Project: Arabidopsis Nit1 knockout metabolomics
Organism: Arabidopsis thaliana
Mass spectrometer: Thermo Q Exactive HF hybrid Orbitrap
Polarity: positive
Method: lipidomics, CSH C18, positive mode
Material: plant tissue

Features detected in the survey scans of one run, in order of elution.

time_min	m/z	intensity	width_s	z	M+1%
0.76	430.8887	2.5e6	3	1	8
0.76	428.8916	1.3e6	2	-	-
0.76	447.9153	1.1e6	3	-	-
0.76	350.2546	9.8e5	5	1	23
0.76	449.9121	8.3e5	3	-	-
0.76	434.8825	7.6e5	3	-	-
0.76	445.9185	4.7e5	3	-	-
0.77	149.0235	3.3e6	11	-	-
0.77	475.9466	4.8e5	5	1	13
0.78	452.8707	6.8e5	6	-	-
0.78	454.8678	5.0e5	5	1	12
0.80	331.2172	4.8e5	6	1	24
0.84	131.1293	1.5e6	9	-	-
0.85	214.0802	9.2e5	4	-	-
0.86	233.1120	5.8e5	6	-	-
0.88	279.1019	7.6e5	3	1	21
0.88	599.4103	5.4e5	4	1	43
0.89	163.1330	1.3e6	3	-	-
0.89	220.9346	4.5e5	97	-	-
0.89	221.1175	4.4e5	4	-	-
0.90	518.3249	8.2e5	6	1	34
0.90	244.2274	7.6e5	5	1	20
0.93	307.2271	8.1e5	4	1	22
0.93	352.2849	6.2e5	3	1	24
0.93	324.2535	5.9e5	4	1	20
0.93	289.2165	5.1e5	4	1	17
0.95	287.2008	8.7e5	3	1	25
0.95	304.2273	4.7e5	3	-	-
0.96	131.1293	9.2e5	4	-	-
0.96	327.2322	5.7e5	4	1	23
0.97	149.0235	3.1e6	10	-	-
0.97	163.1330	1.4e6	5	-	-
0.97	316.2275	6.1e5	3	1	19
0.97	437.3742	1.7e6	5	1	33
0.97	200.2010	1.3e6	4	1	9
0.97	459.3561	6.0e5	5	1	31
0.98	304.3002	5.6e5	3	1	23
0.98	371.1631	5.1e5	8	1	21
0.99	522.8916	1.4e6	3	1	16
0.99	567.9497	1.3e6	3	1	17
0.99	526.8857	7.5e5	3	1	17
0.99	571.9438	7.1e5	3	-	-
0.99	565.9526	6.2e5	3	1	21
0.99	258.2067	5.7e5	4	-	-
0.99	294.2066	5.4e5	3	1	22
0.99	548.8677	5.3e5	3	1	20
0.99	542.8767	4.9e5	3	-	-
1.00	544.8736	9.5e5	3	1	15
1.00	520.8944	6.7e5	3	1	13
1.01	268.2637	2.4e6	4	1	19
1.01	294.2641	4.8e5	3	1	28
1.01	277.2375	4.3e5	3	1	15
1.02	149.0235	2.8e6	3	-	-
1.02	308.2562	2.4e6	5	1	16
1.02	267.1858	1.9e6	8	1	11
1.02	480.3536	1.7e6	2	1	22
1.02	457.2774	6.4e5	2	1	22
1.03	422.3743	8.9e5	4	1	28
1.03	293.2089	4.4e5	8	-	-
1.05	267.1725	9.3e5	3	1	12
1.05	131.1292	9.1e5	16	-	-
1.05	367.2457	6.6e5	3	1	22
1.06	520.3403	2.2e6	3	1	28
1.08	383.2584	9.4e5	4	1	27
1.08	364.2697	6.9e5	2	1	18
1.08	478.2932	6.7e5	3	1	22
1.08	316.2848	6.4e5	9	1	18
1.09	271.2270	1.2e6	7	1	16
1.10	214.1020	1.1e6	77	-	-
1.10	286.2380	1.1e6	2	1	15
1.11	335.1256	2.6e6	2	1	20
1.11	163.1330	1.4e6	8	-	-
1.11	242.2845	8.1e5	3	1	18
1.11	351.0996	4.4e5	2	-	-
1.12	318.3005	1.2e6	4	1	16
1.14	520.3403	2.9e6	3	1	30
1.14	537.3038	5.9e5	3	1	33
1.15	268.1940	2.4e6	3	-	-
1.15	184.0997	1.0e6	2	1	10
1.15	466.2933	8.7e5	3	1	20
1.15	185.1076	5.1e5	2	-	-
1.17	258.2795	5.6e5	4	1	18
1.17	478.2932	5.3e5	2	1	23
1.20	399.2510	2.1e6	3	1	17
1.20	284.2948	9.6e5	3	1	24
1.20	397.2930	9.4e5	6	1	20
1.20	357.3003	5.7e5	6	1	25
1.20	579.2934	2.2e6	2	1	31
1.20	409.2740	2.0e6	3	1	31
1.20	366.2642	1.6e6	3	1	24
1.20	163.1330	1.3e6	12	-	-
1.20	317.1152	1.2e6	3	1	17
1.20	323.1968	4.6e5	3	-	-
1.20	209.0810	4.6e5	2	-	-
1.23	264.2536	4.6e6	3	1	15
1.23	292.2849	1.8e6	3	1	15
1.23	674.4402	1.5e6	4	1	46
1.23	638.8740	1.2e6	3	1	23
1.23	258.2431	1.1e6	3	1	18
1.23	636.8769	1.0e6	3	1	17
1.23	269.2090	8.4e5	3	1	17
1.23	616.8918	6.8e5	3	1	17
1.23	633.9184	6.1e5	3	-	-
1.23	614.8946	5.3e5	3	-	-
1.23	634.8793	5.1e5	3	-	-
1.23	631.9214	4.8e5	3	-	-
1.23	635.9147	4.4e5	3	-	-
1.23	308.2798	4.1e6	3	1	17
1.23	291.2532	2.5e6	3	1	16
1.23	336.3112	6.2e5	3	1	22
1.23	352.3062	5.0e5	3	1	20
1.24	273.1852	6.8e5	2	1	24
1.25	510.2573	1.0e6	3	1	26
1.26	418.3530	3.4e6	3	1	28
1.26	488.2752	2.6e6	3	1	28
1.26	390.3218	2.3e6	4	1	27
1.26	355.2846	2.2e6	4	1	22
1.26	373.2952	1.7e6	4	1	23
1.28	471.3798	4.6e5	3	1	36
1.30	599.4103	1.5e6	11	-	-
1.30	372.3476	1.3e6	3	1	23
1.30	1046.3296	7.5e5	5	-	-
1.30	417.4052	4.4e5	3	1	21
1.31	394.3296	8.9e5	4	1	24
1.31	485.2902	6.8e5	3	1	33
1.32	502.3167	1.3e6	3	1	31
1.32	530.3482	9.8e5	3	1	36
1.32	600.4137	6.9e5	11	-	-
1.33	1045.3279	3.2e6	5	2	64
1.33	1045.0771	2.8e6	4	2	105
1.33	1044.8264	1.5e6	4	-	-
1.33	690.4352	5.9e5	3	1	38
1.33	260.2376	1.1e6	3	1	27
1.36	1048.5809	6.2e5	3	2	109
1.37	270.2430	9.1e5	2	1	19
1.37	272.2586	5.4e5	3	1	22
1.38	496.3403	3.5e6	3	1	27
1.41	409.2741	1.0e6	5	1	29
1.41	395.2773	4.0e6	3	1	25
1.41	390.3218	1.6e6	3	1	22
1.41	418.3531	1.3e6	3	1	27
1.41	454.2933	7.1e5	3	1	24
1.41	355.2846	6.6e5	3	1	18
1.41	373.2953	6.1e5	3	1	23
1.42	149.0235	3.8e6	7	-	-
1.42	784.4766	6.2e5	3	1	47
1.42	314.2692	5.3e5	3	1	15
1.45	149.0235	3.9e6	3	-	-
1.46	332.3314	1.1e6	3	1	21
1.47	615.2456	5.1e5	3	1	60
1.48	349.2527	6.0e5	2	-	-
1.49	367.2635	2.4e6	3	1	26
1.50	286.2379	3.7e6	4	1	17
1.50	331.2958	1.0e6	4	1	19
1.50	308.2199	9.4e5	4	1	26
1.50	300.2899	4.7e5	3	1	17
1.50	240.2324	4.6e5	4	1	19
1.52	228.2325	1.6e6	3	1	15
1.52	375.3220	1.0e6	2	1	23
1.52	448.2910	6.0e5	2	1	24
1.52	618.4282	5.5e5	4	-	-
1.52	352.2460	5.4e5	2	1	18
1.53	305.2478	9.0e5	7	-	-
1.53	261.2427	9.0e5	3	1	19
1.53	619.4355	8.2e5	4	1	48
1.53	403.2330	7.7e5	2	1	29
1.53	425.2148	5.8e5	2	1	23
1.53	278.2694	5.3e5	3	-	-
1.53	315.1747	4.6e5	3	1	24
1.54	163.1330	1.4e6	23	-	-
1.54	316.2849	5.2e5	4	1	22
1.55	293.2477	1.2e6	3	1	22
1.55	678.4806	7.3e5	3	1	38
1.55	722.5059	4.6e5	4	1	56
1.56	149.0235	3.8e6	6	-	-
1.56	634.4530	9.2e5	3	1	35
1.56	510.3559	3.0e6	3	1	27
1.56	676.4558	2.7e6	3	1	39
1.56	590.4269	9.5e5	3	1	32
1.58	583.4153	1.5e6	5	1	47
1.58	502.3740	1.1e6	3	1	34
1.58	546.4007	9.9e5	3	1	33
1.58	326.2693	7.3e5	3	1	23
1.59	370.2954	1.5e6	4	1	23
1.59	270.2429	1.5e6	3	1	18
1.59	414.3217	1.2e6	3	1	25
1.59	458.3480	1.1e6	3	1	28
1.60	242.2844	1.1e6	3	1	18
1.60	344.3162	8.3e5	4	1	22
1.60	375.2508	6.8e5	3	1	22
1.60	281.2478	4.7e5	4	-	-
1.60	299.2583	1.8e6	4	1	20
1.60	321.2403	7.6e5	4	1	20
1.60	784.4765	4.7e5	3	1	56
1.61	284.3313	1.2e6	3	1	20
1.61	330.2429	4.5e5	3	1	30
1.62	702.4716	1.6e6	5	1	47
1.63	149.0235	3.8e6	3	-	-
1.63	375.3220	2.0e6	3	1	22
1.63	172.1333	1.1e6	3	1	12
